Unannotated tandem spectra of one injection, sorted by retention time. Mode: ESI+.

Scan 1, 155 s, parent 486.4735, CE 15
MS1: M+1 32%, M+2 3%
486.4730 | 100
396.4243 | 9
394.9412 | 3
394.4399 | 3
394.4138 | 41
384.9305 | 4
380.2192 | 5
360.0997 | 4
240.2559 | 17
240.2494 | 4
213.2321 | 8
212.2233 | 5
186.0429 | 4
92.0518 | 4

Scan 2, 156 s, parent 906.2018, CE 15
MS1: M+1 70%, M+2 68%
906.2017 | 51
431.0665 | 17
430.0626 | 48
429.0600 | 64
400.9618 | 25
357.0464 | 38
357.0384 | 17
356.0442 | 18
355.0457 | 75
342.9951 | 19
340.9981 | 100
281.0325 | 29
266.9807 | 17
221.0706 | 57

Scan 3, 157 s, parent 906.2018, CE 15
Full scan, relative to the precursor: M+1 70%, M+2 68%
906.2086 | 49
431.0667 | 18
430.0638 | 22
429.0647 | 77
356.0488 | 32
355.0487 | 100
341.9975 | 24
340.9999 | 22
340.9922 | 63
295.0835 | 17
281.0328 | 62
266.9823 | 40
221.0723 | 64
207.0173 | 20

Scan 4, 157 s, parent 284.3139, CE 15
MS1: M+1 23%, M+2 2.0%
284.3138 | 100
281.8677 | 4
246.9915 | 4
243.0822 | 5
241.0834 | 4
213.9875 | 4
204.9699 | 5
202.1216 | 4
196.9632 | 4
186.9597 | 4
116.9242 | 5
106.0493 | 4
94.9736 | 4
66.9220 | 4

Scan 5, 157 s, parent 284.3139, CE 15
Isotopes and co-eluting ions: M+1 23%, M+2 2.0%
284.3146 | 100
269.9361 | 2
265.3141 | 2
255.8190 | 3
252.9530 | 3
242.0519 | 3
228.1230 | 4
227.1897 | 3
196.1032 | 2
187.0689 | 3
186.9627 | 6
147.0608 | 3
142.0784 | 3
116.9241 | 2

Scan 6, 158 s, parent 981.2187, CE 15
981.2164 | 42
505.0714 | 19
429.0598 | 42
415.0102 | 31
356.0502 | 41
355.0469 | 52
340.9947 | 71
326.9457 | 22
282.0349 | 48
281.0421 | 18
281.0329 | 100
221.0707 | 36
207.0213 | 25
147.0579 | 19

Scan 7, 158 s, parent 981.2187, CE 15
981.2179 | 51
504.0797 | 23
503.0821 | 47
429.0624 | 37
356.0507 | 25
355.0508 | 63
341.9929 | 41
340.9959 | 94
326.9438 | 33
282.0333 | 70
281.0346 | 100
223.0706 | 27
221.0712 | 60
147.0566 | 29

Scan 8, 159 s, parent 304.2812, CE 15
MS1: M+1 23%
304.2805 | 100
263.7867 | 2
250.9470 | 3
213.2250 | 7
212.2239 | 65
190.9845 | 2
173.0204 | 3
139.0329 | 2
116.9262 | 2
92.0539 | 2
91.0486 | 38
84.9568 | 2
84.0771 | 3
58.0603 | 2

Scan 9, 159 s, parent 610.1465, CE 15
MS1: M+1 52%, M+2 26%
610.1460 | 19
400.9613 | 11
357.0457 | 32
356.0483 | 36
355.0486 | 100
283.0321 | 15
281.0349 | 25
268.9812 | 17
267.9840 | 14
266.9845 | 37
266.9785 | 18
222.0731 | 11
221.0707 | 17
73.0430 | 22

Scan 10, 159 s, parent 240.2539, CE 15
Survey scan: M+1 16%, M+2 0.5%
240.2548 | 100
238.1255 | 9
201.1102 | 10
195.0825 | 21
190.9877 | 10
173.2232 | 8
140.9601 | 15
135.0722 | 10
131.0775 | 14
110.0703 | 9
98.9561 | 11
88.9651 | 12
87.1118 | 16
69.8884 | 12

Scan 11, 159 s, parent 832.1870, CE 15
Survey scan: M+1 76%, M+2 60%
832.1921 | 27
402.9562 | 8
356.0536 | 14
356.0468 | 15
355.0484 | 100
340.9977 | 21
326.9474 | 10
282.0374 | 7
282.0288 | 13
281.0336 | 44
266.9879 | 7
266.9794 | 14
221.0700 | 20
147.0583 | 11

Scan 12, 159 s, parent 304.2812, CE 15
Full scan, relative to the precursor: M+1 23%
304.2810 | 100
266.9816 | 2
250.9516 | 1
214.2298 | 2
213.2286 | 14
212.2243 | 63
145.0548 | 1
121.8963 | 2
107.0757 | 1
105.0650 | 2
92.0546 | 4
92.0499 | 1
91.0494 | 33
59.0658 | 1

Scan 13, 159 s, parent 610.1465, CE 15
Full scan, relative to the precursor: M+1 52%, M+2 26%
357.0431 | 29
356.0513 | 43
356.0437 | 27
355.0505 | 100
326.9451 | 9
281.0338 | 68
268.9821 | 15
267.9878 | 16
266.9830 | 62
222.0755 | 16
221.0709 | 45
207.0214 | 9
173.8847 | 9
147.0567 | 17

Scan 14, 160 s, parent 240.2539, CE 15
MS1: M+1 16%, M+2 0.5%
240.2565 | 100
227.0192 | 13
219.0156 | 4
202.0908 | 4
198.0815 | 9
180.1961 | 7
179.0727 | 7
166.0535 | 4
160.9629 | 3
140.9617 | 14
140.9571 | 6
99.0808 | 6
83.0803 | 4

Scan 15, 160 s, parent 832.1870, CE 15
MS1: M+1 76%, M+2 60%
832.1893 | 34
400.9610 | 13
357.0477 | 18
356.0478 | 31
355.0484 | 100
340.9947 | 20
326.9468 | 14
282.0349 | 11
281.0341 | 59
268.9803 | 10
266.9842 | 14
266.9777 | 14
221.0719 | 45
147.0565 | 13

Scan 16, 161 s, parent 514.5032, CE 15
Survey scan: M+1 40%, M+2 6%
514.5026 | 100
503.8746 | 2
463.7713 | 2
447.7032 | 2
423.4568 | 3
423.4470 | 12
422.4458 | 36
347.1381 | 2
315.9595 | 2
240.2545 | 18
226.2389 | 4
221.1913 | 2
91.0490 | 2
72.0366 | 2

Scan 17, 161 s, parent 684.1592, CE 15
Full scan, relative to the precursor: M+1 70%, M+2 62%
684.1550 | 20
431.0600 | 10
430.0628 | 23
429.0609 | 44
400.9617 | 10
355.0530 | 28
355.0425 | 17
341.9972 | 27
340.9970 | 100
281.0350 | 28
266.9846 | 24
222.0701 | 9
221.0713 | 24
207.0204 | 24

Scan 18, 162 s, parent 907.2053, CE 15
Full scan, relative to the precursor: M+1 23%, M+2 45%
907.2065 | 45
431.0627 | 47
430.0599 | 38
429.0649 | 48
429.0569 | 26
356.0512 | 92
355.0526 | 100
355.0437 | 61
341.9967 | 41
340.9973 | 72
281.0323 | 100
221.0711 | 85
207.0194 | 49
147.0565 | 27

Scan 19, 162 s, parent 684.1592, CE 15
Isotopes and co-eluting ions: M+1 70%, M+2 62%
684.1647 | 20
684.1492 | 13
429.0639 | 49
400.9603 | 13
356.0477 | 16
355.0507 | 31
341.9980 | 39
340.9967 | 100
281.0330 | 16
266.9853 | 24
222.0723 | 16
207.0212 | 29
147.0576 | 18
73.0424 | 14

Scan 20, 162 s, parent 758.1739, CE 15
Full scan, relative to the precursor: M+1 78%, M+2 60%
758.1751 | 32
503.0765 | 11
429.0626 | 9
415.0118 | 19
355.0450 | 13
341.9936 | 9
340.9984 | 43
326.9480 | 14
282.0335 | 16
281.0334 | 100
221.0706 | 22
207.0205 | 14
147.0558 | 17
73.0430 | 10

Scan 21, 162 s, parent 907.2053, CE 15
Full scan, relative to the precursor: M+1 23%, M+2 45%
907.2002 | 54
432.0612 | 22
430.0612 | 35
429.0663 | 41
357.0483 | 25
356.0523 | 39
355.0495 | 100
342.9948 | 28
341.9965 | 24
340.9981 | 82
281.0352 | 61
266.9846 | 44
221.0719 | 50
73.0419 | 19

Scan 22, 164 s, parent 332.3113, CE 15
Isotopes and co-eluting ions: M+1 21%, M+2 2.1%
332.3108 | 100
242.2603 | 1
241.2568 | 8
240.2538 | 48
92.0529 | 1
91.0490 | 18

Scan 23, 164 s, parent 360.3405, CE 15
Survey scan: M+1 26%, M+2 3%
360.3406 | 100
301.8068 | 1
278.7101 | 1
270.2981 | 1
270.2890 | 1
269.2863 | 10
268.7750 | 1
268.2841 | 39
256.8339 | 1
206.1419 | 1
150.1035 | 1
136.1028 | 1
92.0526 | 1
91.0494 | 15

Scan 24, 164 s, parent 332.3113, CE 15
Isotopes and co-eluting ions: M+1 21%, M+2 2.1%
332.3113 | 100
241.2575 | 8
240.2543 | 45
92.0527 | 1
91.0492 | 19
58.0620 | 1

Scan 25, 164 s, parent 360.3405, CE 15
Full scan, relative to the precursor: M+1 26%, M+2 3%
360.3394 | 100
331.8484 | 1
269.2849 | 5
268.3039 | 1
268.2837 | 46
242.0617 | 1
235.9966 | 1
233.0246 | 1
134.0897 | 1
91.0492 | 17
58.0603 | 1

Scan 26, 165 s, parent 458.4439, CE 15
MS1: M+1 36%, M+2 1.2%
458.4445 | 100
407.2300 | 3
367.3904 | 12
366.3885 | 75
332.8463 | 5
297.9451 | 6
291.2716 | 4
286.7576 | 3
284.3023 | 3
262.2243 | 3
213.2268 | 4
212.2242 | 33
198.2072 | 4
91.0481 | 6

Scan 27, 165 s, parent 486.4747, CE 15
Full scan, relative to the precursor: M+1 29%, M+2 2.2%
486.4756 | 100
479.2769 | 3
445.6619 | 4
395.4315 | 3
395.4162 | 13
394.4146 | 31
356.6661 | 3
259.1175 | 4
241.2564 | 3
240.2546 | 10
226.2424 | 4
212.2238 | 10
172.1008 | 3
91.0477 | 4

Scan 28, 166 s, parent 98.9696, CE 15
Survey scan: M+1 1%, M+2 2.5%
76.6880 | 100

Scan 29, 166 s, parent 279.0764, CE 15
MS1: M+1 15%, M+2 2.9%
279.0773 | 68
264.1016 | 6
248.9689 | 8
202.0397 | 13
201.0341 | 100
185.0999 | 7
173.0396 | 13
171.0226 | 19
170.0167 | 6
154.0692 | 6
151.0843 | 6
140.0145 | 13
128.0563 | 10
98.8635 | 7

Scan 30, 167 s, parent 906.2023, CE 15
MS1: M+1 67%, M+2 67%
431.0653 | 14
431.0565 | 25
430.0625 | 50
429.0592 | 100
356.0500 | 30
355.0530 | 28
355.0458 | 67
342.0021 | 22
341.0012 | 47
340.9919 | 61
281.0340 | 53
266.9814 | 40
221.0723 | 78
207.0178 | 45

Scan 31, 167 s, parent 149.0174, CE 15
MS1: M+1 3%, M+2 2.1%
134.9833 | 97
133.0651 | 52
130.6150 | 55
104.1902 | 55
96.3053 | 100
84.7965 | 97
79.0741 | 55

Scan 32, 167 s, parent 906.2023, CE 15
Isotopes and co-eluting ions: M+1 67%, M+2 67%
906.2053 | 25
430.0623 | 40
429.0620 | 71
356.0494 | 40
355.0476 | 92
342.9882 | 20
341.9959 | 28
340.9998 | 100
282.0354 | 24
281.0352 | 79
266.9820 | 39
221.0736 | 22
221.0677 | 32
207.0190 | 28

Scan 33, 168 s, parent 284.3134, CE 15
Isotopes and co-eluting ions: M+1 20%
284.3145 | 100
267.1621 | 9
239.7639 | 5
231.1893 | 11
206.9807 | 7
182.7986 | 4
177.8858 | 5
167.1822 | 5
119.0521 | 7
117.0630 | 5
116.9227 | 5
98.9672 | 6
91.0032 | 5
83.0399 | 5

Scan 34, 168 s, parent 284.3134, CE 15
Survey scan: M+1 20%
284.3135 | 100
267.9890 | 4
253.0338 | 5
204.9685 | 4
186.0608 | 4
180.0945 | 5
155.0252 | 5
151.0540 | 5
134.9389 | 4
123.9984 | 7
115.1233 | 5
113.0729 | 5
110.9672 | 4
95.9130 | 5

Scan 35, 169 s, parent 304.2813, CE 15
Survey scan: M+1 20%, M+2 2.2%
304.2812 | 100
288.2528 | 2
279.2097 | 4
230.2291 | 2
213.2262 | 10
212.2255 | 60
180.9868 | 3
158.0883 | 2
147.1496 | 2
132.0862 | 3
92.0515 | 3
91.0493 | 45
86.0560 | 2
58.0620 | 7

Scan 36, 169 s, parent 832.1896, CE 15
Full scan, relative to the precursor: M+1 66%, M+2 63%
832.1914 | 22
356.0499 | 11
355.0472 | 100
340.9973 | 12
326.9490 | 7
326.9423 | 7
283.0295 | 7
282.0316 | 7
281.0337 | 38
266.9830 | 15
222.0752 | 9
221.0718 | 42
147.0572 | 17
73.0434 | 8

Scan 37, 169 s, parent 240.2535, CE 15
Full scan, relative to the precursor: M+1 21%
240.2549 | 100
224.0798 | 8
200.0975 | 13
193.0581 | 5
170.1439 | 5
159.1877 | 5
158.9689 | 9
116.9833 | 6
81.0659 | 9
79.0518 | 12

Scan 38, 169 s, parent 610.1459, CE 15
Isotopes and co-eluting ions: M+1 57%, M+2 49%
610.1403 | 12
415.0137 | 11
400.9600 | 22
357.0497 | 14
356.0491 | 33
356.0431 | 11
355.0471 | 100
282.0333 | 21
281.0351 | 39
266.9831 | 55
222.0704 | 10
221.0703 | 30
147.0580 | 12
73.0428 | 12

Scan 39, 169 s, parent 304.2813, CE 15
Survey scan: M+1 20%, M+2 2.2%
304.2808 | 100
293.0769 | 1
266.9816 | 2
264.1709 | 1
250.9578 | 2
248.9446 | 1
222.0863 | 2
213.2279 | 9
213.0218 | 1
212.2240 | 35
201.0502 | 1
184.8227 | 2
92.0525 | 4
91.0498 | 35

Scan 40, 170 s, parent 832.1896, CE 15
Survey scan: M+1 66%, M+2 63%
832.1865 | 18
415.0152 | 8
357.0451 | 11
356.0470 | 24
355.0486 | 100
342.9965 | 8
340.9991 | 12
340.9897 | 9
282.0396 | 19
281.0341 | 56
266.9846 | 10
221.0716 | 27
207.0193 | 9
147.0576 | 14

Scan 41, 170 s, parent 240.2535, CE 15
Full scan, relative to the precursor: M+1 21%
240.2553 | 100
226.0862 | 6
211.0838 | 6
185.0777 | 7
184.0278 | 19
184.0214 | 3
173.0896 | 5
142.0435 | 16
140.8297 | 9
105.0623 | 9
99.9235 | 4
98.9658 | 9
83.0549 | 5
71.0310 | 5

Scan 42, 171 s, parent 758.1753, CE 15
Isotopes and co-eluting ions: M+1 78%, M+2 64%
758.1825 | 17
758.1661 | 14
503.0778 | 17
430.0625 | 13
355.0496 | 17
341.9955 | 17
340.9984 | 57
283.0317 | 12
282.0336 | 17
281.0329 | 100
221.0716 | 22
207.0198 | 16
147.0566 | 31
73.0432 | 11

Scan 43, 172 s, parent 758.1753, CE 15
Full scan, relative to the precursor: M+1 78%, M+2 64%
758.1738 | 22
430.0588 | 11
429.0607 | 14
415.0081 | 16
355.0521 | 19
342.9946 | 11
340.9969 | 52
326.9465 | 19
283.0319 | 17
282.0345 | 28
281.0347 | 100
266.9836 | 11
221.0712 | 27
147.0565 | 20

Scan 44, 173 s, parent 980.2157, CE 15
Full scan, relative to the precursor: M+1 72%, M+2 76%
980.2069 | 25
503.0757 | 18
430.0702 | 11
429.0617 | 43
418.0819 | 12
356.0469 | 15
355.0473 | 32
340.9959 | 38
282.0348 | 18
281.0331 | 100
266.9834 | 12
221.0697 | 49
207.0204 | 22
147.0559 | 16

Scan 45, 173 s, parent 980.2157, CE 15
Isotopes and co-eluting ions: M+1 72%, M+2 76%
980.2158 | 41
504.0858 | 21
503.0792 | 19
429.0633 | 53
415.0118 | 17
356.0497 | 39
355.0473 | 69
340.9954 | 59
282.0340 | 33
281.0341 | 100
221.0702 | 59
207.0188 | 29
147.0559 | 30
73.0439 | 21

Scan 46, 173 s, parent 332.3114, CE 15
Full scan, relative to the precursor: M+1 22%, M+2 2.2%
332.3106 | 100
242.2619 | 1
241.2574 | 9
240.2540 | 49
92.0526 | 3
91.0491 | 19
65.0349 | 1
58.0622 | 1

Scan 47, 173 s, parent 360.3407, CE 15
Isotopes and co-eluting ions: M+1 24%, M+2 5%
360.3408 | 100
286.0580 | 1
270.2854 | 1
269.2934 | 1
269.2853 | 6
268.2831 | 38
184.9445 | 1
137.0992 | 1
136.1054 | 1
92.0516 | 1
91.0486 | 16
68.9930 | 1

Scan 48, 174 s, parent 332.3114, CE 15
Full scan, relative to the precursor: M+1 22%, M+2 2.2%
332.3113 | 100
242.2648 | 1
241.2576 | 9
240.2545 | 47
92.0520 | 1
91.0491 | 21

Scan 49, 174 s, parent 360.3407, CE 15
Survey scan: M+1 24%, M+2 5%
360.3405 | 100
344.0580 | 1
342.9826 | 1
337.3270 | 1
315.7102 | 1
269.2860 | 9
268.2834 | 40
268.1582 | 1
171.0386 | 1
136.1068 | 1
119.0781 | 1
92.0531 | 1
92.0489 | 1
91.0486 | 14

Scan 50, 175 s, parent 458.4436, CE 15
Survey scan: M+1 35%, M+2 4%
458.4439 | 100
418.7237 | 3
387.2091 | 3
381.0296 | 3
367.3951 | 8
366.3868 | 37
325.1141 | 3
248.2865 | 4
213.2290 | 16
212.2264 | 23
211.7830 | 3
198.2100 | 9
152.9107 | 3
91.0491 | 3

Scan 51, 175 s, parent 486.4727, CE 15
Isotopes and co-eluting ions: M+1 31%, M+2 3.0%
486.4736 | 100
463.7566 | 4
400.9590 | 5
395.4194 | 9
394.6762 | 4
394.4158 | 45
357.7250 | 3
324.3451 | 3
260.1165 | 4
240.2523 | 11
226.2398 | 3
212.2234 | 9
148.1010 | 3
91.0492 | 3

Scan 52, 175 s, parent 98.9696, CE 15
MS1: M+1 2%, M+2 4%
89.9771 | 100
81.7900 | 77
74.7580 | 57

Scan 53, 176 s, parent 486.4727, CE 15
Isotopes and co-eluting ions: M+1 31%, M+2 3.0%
486.4726 | 100
400.9660 | 3
396.4247 | 3
395.4278 | 3
395.4172 | 23
394.4143 | 56
330.2958 | 4
288.8961 | 3
265.3100 | 9
247.0292 | 5
240.2521 | 15
212.2444 | 3
212.2261 | 6
112.8885 | 3

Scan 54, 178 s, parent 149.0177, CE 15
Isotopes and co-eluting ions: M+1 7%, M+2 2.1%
132.9883 | 100
121.0299 | 63
119.0771 | 38
116.0455 | 66
114.1086 | 52
94.0004 | 58
93.1055 | 24
64.0184 | 35
63.9660 | 72
63.9066 | 31
60.8983 | 31
52.9050 | 32

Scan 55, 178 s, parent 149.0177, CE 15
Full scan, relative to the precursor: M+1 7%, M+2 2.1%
140.9863 | 77
132.9848 | 100
121.0588 | 55
115.1229 | 67

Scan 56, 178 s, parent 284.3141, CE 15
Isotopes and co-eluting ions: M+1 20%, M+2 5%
284.3127 | 100
282.2856 | 6
279.9319 | 7
264.7716 | 8
244.2957 | 8
228.0216 | 7
208.0223 | 13
193.1713 | 6
151.0528 | 6
145.0491 | 6
143.0638 | 7
106.9521 | 7
64.0916 | 6
61.0123 | 6

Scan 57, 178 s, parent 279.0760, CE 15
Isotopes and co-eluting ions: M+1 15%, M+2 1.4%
279.0786 | 26
240.7876 | 7
240.1476 | 7
237.7384 | 10
207.0893 | 8
201.1691 | 7
201.0355 | 100
193.1416 | 6
183.0295 | 7
172.0349 | 7
147.0277 | 8
144.0780 | 8
129.0629 | 13
128.0550 | 14

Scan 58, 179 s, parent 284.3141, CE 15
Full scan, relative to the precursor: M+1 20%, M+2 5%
284.3139 | 100
268.9846 | 6
221.2143 | 6
220.0879 | 4
212.0145 | 5
197.8122 | 8
197.0276 | 4
184.9451 | 4
181.9686 | 5
166.1014 | 4
162.0785 | 5
128.0582 | 5
125.0502 | 6
109.0943 | 4

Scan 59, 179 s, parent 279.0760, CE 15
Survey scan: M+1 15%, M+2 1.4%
279.0758 | 78
249.9911 | 8
233.0315 | 10
203.9842 | 9
202.0377 | 20
201.0359 | 100
184.1073 | 6
184.0270 | 12
173.0445 | 9
173.0406 | 13
171.0267 | 5
167.0775 | 6
153.0563 | 5
129.0648 | 13

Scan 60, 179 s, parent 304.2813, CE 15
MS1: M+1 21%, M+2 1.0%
304.2820 | 100
289.2326 | 2
289.0601 | 2
281.1661 | 2
250.9568 | 2
215.8241 | 1
213.2296 | 4
213.2236 | 3
212.2249 | 64
196.1083 | 2
158.0121 | 3
146.1411 | 2
91.0490 | 24
58.0626 | 5

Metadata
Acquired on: Waters SYNAPT G2-S
